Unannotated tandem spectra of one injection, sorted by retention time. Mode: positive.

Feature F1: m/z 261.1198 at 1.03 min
70.0652: 171 | 71.0684: 10 | 91.0538: 51 | 96.0443: 12 | 98.0598: 75
107.0486: 497 | 108.0517: 39 | 113.0703: 77 | 119.0486: 55 | 136.0749: 363
137.0780: 39 | 147.0430: 27 | 153.0652: 17 | 154.0728: 145 | 155.0802: 103
188.1063: 17 | 197.1276: 16 | 233.1274: 41 | 261.1223: 999

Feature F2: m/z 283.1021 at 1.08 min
82.0524: 73 | 110.0711: 768 | 120.0807: 270 | 212.1184: 129 | 283.1052: 999

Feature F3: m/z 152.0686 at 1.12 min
80.0491: 38 | 92.0494: 145 | 93.0331: 77 | 95.0599: 39 | 110.0597: 999
111.0634: 86 | 121.0764: 39 | 122.0830: 102 | 123.0911: 189 | 135.0913: 222
152.0692: 106

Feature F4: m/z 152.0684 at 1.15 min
92.0492: 143 | 93.0338: 73 | 95.0603: 77 | 109.0757: 42 | 110.0597: 999
111.0624: 56 | 121.0768: 40 | 122.0837: 118 | 123.0907: 196 | 135.0915: 198
152.0699: 130

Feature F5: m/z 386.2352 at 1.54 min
73.0517: 80 | 88.0751: 50 | 143.1165: 104 | 160.1202: 714 | 169.1338: 49
197.1281: 999 | 198.1304: 111

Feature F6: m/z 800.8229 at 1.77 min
280.0959: 999 | 281.0992: 80 | 282.0938: 23 | 283.1049: 63 | 345.0746: 103
363.0855: 51 | 410.1534: 91 | 410.6565: 51 | 540.2112: 249 | 540.7123: 141
541.2120: 78 | 605.1890: 25 | 670.2712: 26

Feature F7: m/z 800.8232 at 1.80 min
280.0960: 999 | 281.0988: 68 | 282.0917: 25 | 283.1050: 68 | 345.0755: 69
363.0870: 41 | 410.1541: 99 | 410.6548: 42 | 540.2115: 242 | 540.7127: 153
541.2111: 66 | 541.7153: 22 | 605.1910: 29

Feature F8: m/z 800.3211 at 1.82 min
261.1230: 23 | 280.0963: 999 | 281.0995: 67 | 282.0931: 20 | 283.1042: 38
345.0751: 70 | 363.0872: 39 | 410.1553: 88 | 410.6552: 49 | 540.2122: 226
540.7134: 152 | 541.2141: 65 | 605.1920: 24

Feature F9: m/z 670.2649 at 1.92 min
261.1236: 44 | 280.0961: 999 | 281.1005: 77 | 410.1542: 347 | 410.6567: 186
540.2152: 83 | 540.7136: 51

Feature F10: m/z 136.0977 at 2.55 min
80.0498: 67 | 93.0446: 86 | 94.0646: 60 | 95.0600: 62 | 107.0604: 52
108.0680: 132 | 121.0757: 643 | 134.0609: 57 | 136.0991: 999

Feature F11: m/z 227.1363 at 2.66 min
109.0494: 113 | 121.0757: 53 | 122.0829: 78 | 136.0994: 90 | 137.1067: 390
147.0906: 75 | 148.0989: 52 | 149.1069: 212 | 153.0626: 119 | 163.1229: 153
181.0750: 62 | 182.0825: 60 | 191.1173: 162 | 209.1284: 101 | 211.0858: 51
227.1378: 999

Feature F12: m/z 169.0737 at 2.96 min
115.0535: 143 | 137.1064: 31 | 142.0643: 38 | 167.1175: 80 | 169.0754: 999

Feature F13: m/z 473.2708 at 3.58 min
107.0486: 31 | 136.0752: 114 | 183.1491: 53 | 211.1440: 999 | 212.1458: 133
235.1426: 31 | 263.1384: 241 | 264.1424: 38 | 267.1081: 56 | 291.1457: 53

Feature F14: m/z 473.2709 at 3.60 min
70.0654: 27 | 107.0499: 22 | 136.0758: 84 | 183.1482: 40 | 190.1222: 22
211.1436: 999 | 212.1467: 118 | 235.1430: 21 | 263.1391: 214 | 264.1420: 39
267.1096: 47 | 291.1443: 21

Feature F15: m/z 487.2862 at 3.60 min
70.0655: 40 | 86.0966: 38 | 107.0494: 26 | 136.0760: 89 | 171.1130: 28
183.1488: 48 | 198.0522: 55 | 211.1439: 999 | 212.1472: 114 | 245.1292: 82
249.1598: 22 | 277.1547: 225 | 278.1590: 43 | 291.1471: 27

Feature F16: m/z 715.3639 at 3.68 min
84.9597: 59 | 249.0891: 44 | 267.1040: 47 | 285.1129: 66 | 295.0963: 842
296.0998: 122 | 313.1066: 999 | 314.1109: 125 | 331.1172: 677 | 332.1204: 81
505.2326: 715 | 506.2353: 172 | 523.2446: 253 | 524.2449: 79

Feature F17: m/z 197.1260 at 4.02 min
70.0657: 116 | 72.0812: 46 | 98.0598: 53 | 124.1125: 48 | 127.0872: 67
135.0908: 47 | 137.0699: 87 | 147.0920: 84 | 149.1068: 99 | 154.0718: 119
158.0823: 48 | 161.1072: 49 | 162.1154: 77 | 169.1316: 59 | 177.1010: 45
179.1181: 151 | 180.0650: 157 | 195.0918: 83 | 195.1120: 145 | 197.1282: 999

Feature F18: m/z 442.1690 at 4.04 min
120.0804: 54 | 197.1281: 78 | 198.0517: 999 | 199.0555: 107 | 199.1296: 140
233.1252: 68 | 245.1286: 175 | 267.1101: 659 | 268.1120: 112

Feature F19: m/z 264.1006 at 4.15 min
120.0808: 220 | 160.0498: 222 | 169.0570: 282 | 219.0911: 999 | 220.0949: 211
247.0854: 280 | 262.0964: 368

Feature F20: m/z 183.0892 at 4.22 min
111.0913: 8 | 115.0540: 225 | 116.0569: 23 | 129.0697: 8 | 140.0492: 6
141.0571: 6 | 142.0647: 56 | 143.0683: 7 | 156.0803: 8 | 167.0603: 13
168.0679: 53 | 169.0709: 7 | 181.0752: 6 | 181.1332: 20 | 183.0912: 999

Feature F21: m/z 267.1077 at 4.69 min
134.0458: 254 | 165.0222: 112 | 167.0244: 29 | 181.0755: 50 | 182.0490: 999
183.0527: 83 | 184.0438: 39 | 194.0492: 26 | 248.0958: 81 | 257.1214: 20
267.1102: 422

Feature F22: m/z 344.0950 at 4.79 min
106.9981: 104 | 135.0183: 60 | 139.0841: 410 | 187.0219: 54 | 191.0462: 84
195.0617: 80 | 196.0944: 110 | 307.1155: 61 | 335.0938: 155 | 344.0989: 999

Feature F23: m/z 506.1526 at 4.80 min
195.0628: 84 | 214.0345: 35 | 220.1180: 39 | 240.0882: 74 | 261.0033: 76
270.0626: 42 | 279.0679: 89 | 307.1154: 165 | 333.0622: 49 | 335.0930: 97
344.0984: 999 | 345.0979: 213 | 363.0736: 56 | 506.1552: 46

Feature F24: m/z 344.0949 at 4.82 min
106.9985: 111 | 139.0837: 339 | 140.1427: 74 | 191.0444: 162 | 196.0935: 117
335.0923: 226 | 344.0984: 999

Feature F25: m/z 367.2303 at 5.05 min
127.0861: 72 | 140.0935: 62 | 146.0602: 48 | 154.1219: 48 | 157.0961: 106
165.1375: 59 | 181.1323: 62 | 183.1495: 106 | 199.1432: 999 | 200.1452: 119
367.2331: 466

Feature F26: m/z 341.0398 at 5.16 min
81.0453: 27 | 110.0587: 26 | 123.0660: 315 | 124.0674: 33 | 187.0973: 54
188.1055: 37 | 215.0922: 98 | 216.0999: 105 | 231.0879: 121 | 244.0947: 22
245.1018: 49 | 259.0819: 49 | 295.0185: 34 | 296.0172: 25 | 297.0160: 47
308.9972: 28 | 310.9951: 28 | 323.0133: 275 | 324.0190: 85 | 325.0112: 508
326.0165: 94 | 339.0446: 511 | 341.0426: 999

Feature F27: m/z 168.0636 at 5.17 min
94.0648: 52 | 121.0756: 37 | 122.0594: 99 | 122.0839: 39 | 126.0545: 204
133.0749: 36 | 134.0822: 36 | 135.0912: 71 | 137.1075: 80 | 138.0779: 33
149.1068: 49 | 150.0547: 192 | 150.1139: 92 | 168.0650: 999

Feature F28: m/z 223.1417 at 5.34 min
80.0489: 50 | 121.0762: 317 | 122.0836: 397 | 123.0912: 317 | 135.0920: 168
139.0864: 55 | 163.1229: 67 | 177.1380: 312 | 205.1331: 476 | 206.1359: 75
221.0700: 147 | 223.1433: 999

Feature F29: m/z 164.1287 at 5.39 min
80.0500: 46 | 108.0671: 33 | 117.0584: 35 | 121.0753: 59 | 133.0755: 108
134.0835: 151 | 147.0911: 135 | 148.0990: 94 | 149.1072: 679 | 150.1102: 84
164.1303: 999

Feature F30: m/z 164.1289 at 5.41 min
80.0491: 30 | 94.0653: 33 | 107.0600: 50 | 108.0679: 25 | 117.0572: 42
119.0597: 46 | 121.0768: 82 | 122.0965: 40 | 133.0758: 118 | 134.0831: 190
147.0912: 167 | 148.0984: 150 | 149.1068: 785 | 150.1101: 111 | 164.1303: 999

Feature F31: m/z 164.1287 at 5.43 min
80.0499: 49 | 94.0649: 32 | 105.0696: 22 | 106.0656: 25 | 107.0606: 65
108.0683: 52 | 117.0571: 55 | 119.0603: 46 | 120.0690: 35 | 121.0758: 122
123.0920: 27 | 132.0812: 31 | 133.0757: 181 | 134.0837: 183 | 135.0901: 33
147.0913: 162 | 148.0993: 141 | 149.1070: 975 | 150.1106: 103 | 164.1303: 999

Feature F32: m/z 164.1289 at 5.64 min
80.0494: 36 | 94.0646: 24 | 105.0697: 22 | 107.0611: 49 | 108.0674: 45
117.0570: 51 | 119.0606: 29 | 121.0765: 95 | 132.0788: 26 | 133.0756: 144
134.0834: 177 | 147.0913: 107 | 148.0986: 134 | 149.1068: 776 | 150.1109: 87
164.1302: 999

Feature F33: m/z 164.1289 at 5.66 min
80.0491: 46 | 107.0601: 43 | 108.0672: 42 | 117.0556: 41 | 119.0604: 38
121.0758: 105 | 122.0969: 47 | 133.0760: 133 | 134.0839: 152 | 147.0913: 114
148.0991: 121 | 149.1069: 661 | 150.1102: 76 | 164.1298: 999

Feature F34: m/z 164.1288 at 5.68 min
80.0492: 61 | 94.0651: 51 | 107.0599: 51 | 117.0576: 51 | 121.0758: 130
122.0961: 66 | 133.0752: 185 | 134.0833: 226 | 135.0908: 49 | 147.0911: 165
148.0984: 122 | 149.1066: 999 | 150.1111: 124 | 164.1302: 999

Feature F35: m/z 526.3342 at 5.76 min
130.0649: 999 | 131.0686: 92 | 132.0810: 30 | 227.1744: 43 | 229.1541: 52
300.1705: 565 | 301.1740: 106

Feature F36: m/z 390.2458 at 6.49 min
120.0798: 213 | 132.0804: 354 | 188.1429: 504 | 231.1491: 77 | 242.1043: 63
245.1652: 58 | 257.1286: 76 | 273.1586: 103 | 277.1548: 325 | 390.2505: 999

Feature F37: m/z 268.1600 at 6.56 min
95.0340: 218 | 106.0264: 115 | 108.0417: 162 | 109.0490: 38 | 110.0577: 99
122.0574: 350 | 123.0602: 27 | 124.0373: 32 | 149.0808: 62 | 150.0883: 35
151.0960: 896 | 152.1002: 111 | 166.0830: 65 | 181.0703: 72 | 182.0768: 46
183.0861: 584 | 184.0891: 43 | 193.0944: 105 | 195.1097: 999 | 196.1129: 89
206.1497: 37 | 236.1492: 33 | 238.1644: 518 | 239.1669: 54 | 268.1617: 479

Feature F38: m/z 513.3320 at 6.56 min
95.0340: 82 | 106.0264: 42 | 108.0417: 41 | 110.0573: 39 | 122.0574: 125
151.0966: 218 | 166.0831: 30 | 181.0701: 20 | 183.0859: 122 | 193.0950: 24
195.1098: 288 | 196.1130: 27 | 238.1647: 135 | 266.1468: 102 | 267.1506: 24
268.1623: 999 | 269.1652: 134

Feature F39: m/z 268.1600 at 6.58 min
95.0341: 270 | 106.0259: 104 | 108.0415: 150 | 109.0490: 33 | 110.0572: 94
122.0572: 417 | 124.0367: 37 | 130.0640: 22 | 149.0806: 59 | 150.0871: 33
151.0960: 999 | 152.1003: 87 | 166.0834: 59 | 169.1050: 33 | 181.0704: 50
182.0769: 58 | 183.0859: 657 | 184.0891: 66 | 193.0947: 68 | 195.1097: 962
196.1125: 100 | 206.1505: 64 | 213.1208: 21 | 238.1644: 559 | 239.1678: 50
266.1479: 27 | 268.1620: 383

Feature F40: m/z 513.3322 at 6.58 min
95.0340: 84 | 106.0261: 38 | 108.0416: 47 | 110.0576: 36 | 122.0570: 117
151.0960: 207 | 166.0836: 23 | 183.0857: 127 | 193.0940: 22 | 195.1093: 314
196.1128: 24 | 238.1643: 145 | 266.1465: 88 | 268.1619: 999 | 269.1651: 127

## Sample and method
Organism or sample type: Burkholderia
Instrument: impact
Medium: LB
Strain: Burkholderia cenocepacia K56-2
Time: 48 h
Extract: ethyl acetate
Dataset: Burkholderia trimethoprim LB
Tags: Burkholderia, Trimethoprim
